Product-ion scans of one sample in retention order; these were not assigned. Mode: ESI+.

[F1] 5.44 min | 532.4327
81.069 (10) / 86.097 (18) / 87.098 (4) / 93.071 (14) / 95.087 (10)
112.076 (33) / 121.102 (11) / 133.101 (4) / 140.111 (4) / 163.144 (5)
193.162 (4) / 348.254 (6) / 383.330 (7) / 496.418 (8) / 513.412 (9)
514.429 (100) / 515.429 (27) / 532.432 (7)

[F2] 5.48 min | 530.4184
86.097 (62) / 95.081 (8) / 105.071 (7) / 107.088 (7) / 109.102 (9)
112.076 (84) / 121.064 (7) / 131.086 (10) / 149.093 (7) / 350.270 (19)
399.331 (14) / 409.312 (7) / 484.420 (24) / 485.427 (7) / 494.399 (18)
512.412 (100) / 513.420 (38) / 530.424 (55)

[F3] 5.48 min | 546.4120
81.063 (25) / 84.073 (13) / 86.097 (58) / 91.052 (13) / 95.089 (13)
109.099 (12) / 112.077 (52) / 163.159 (16) / 175.066 (12) / 189.127 (12)
273.194 (12) / 350.270 (11) / 397.313 (22) / 492.380 (11) / 510.397 (64)
511.400 (43) / 528.408 (100) / 529.413 (16)

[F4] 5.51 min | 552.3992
133.067 (3) / 150.092 (2) / 213.046 (2) / 241.200 (2) / 280.063 (2)
365.157 (2) / 419.247 (2) / 439.325 (2) / 467.236 (2) / 467.315 (43)
468.322 (11) / 470.320 (1) / 470.878 (2) / 508.333 (2) / 521.387 (2)
549.223 (2) / 550.645 (1) / 552.404 (100)

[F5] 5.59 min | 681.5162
86.097 (76) / 105.031 (16) / 112.077 (100) / 117.072 (14) / 133.029 (38)
135.045 (26) / 145.030 (16) / 190.127 (21) / 316.263 (19) / 318.285 (15)
331.205 (14) / 332.255 (16) / 334.282 (16) / 431.339 (20) / 578.423 (18)
596.433 (22) / 663.519 (22) / 665.538 (18)

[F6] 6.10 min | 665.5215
86.096 (64) / 95.084 (14) / 105.071 (12) / 112.077 (100) / 119.086 (12)
237.157 (16) / 259.207 (14) / 366.210 (12) / 395.376 (12) / 403.342 (11)
449.344 (66) / 552.442 (42) / 562.373 (13) / 562.439 (52) / 580.446 (57)
581.451 (23) / 647.523 (100) / 648.518 (22)

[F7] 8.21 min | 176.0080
76.998 (6) / 86.004 (60) / 86.994 (22) / 87.073 (5) / 89.089 (5)
93.866 (4) / 95.009 (100) / 95.986 (8) / 95.999 (12) / 96.128 (5)
99.004 (4) / 104.015 (54) / 109.028 (7) / 115.985 (5) / 116.006 (67)
125.011 (19) / 137.004 (3) / 146.008 (13)

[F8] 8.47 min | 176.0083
77.988 (16) / 79.022 (3) / 82.971 (4) / 86.003 (39) / 87.003 (11)
95.010 (100) / 95.923 (6) / 95.993 (8) / 96.006 (12) / 96.910 (3)
102.953 (4) / 104.014 (36) / 105.019 (6) / 107.001 (3) / 109.990 (5)
116.006 (24) / 125.011 (8) / 146.008 (8)

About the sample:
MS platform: Maxis II HD Bruker q-TOF
Study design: A spectral library of natural product standards from the NIH NGC collection, analysed by untargeted LC-MS/MS in positive ionization mode. Each run is a pooled well of pure compounds from a 96-well plate, so there are no experimental groups to compare.
Run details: material: 4,5-dihydroxy-10-methyloxecane-2,7-dione; run type: standard
Data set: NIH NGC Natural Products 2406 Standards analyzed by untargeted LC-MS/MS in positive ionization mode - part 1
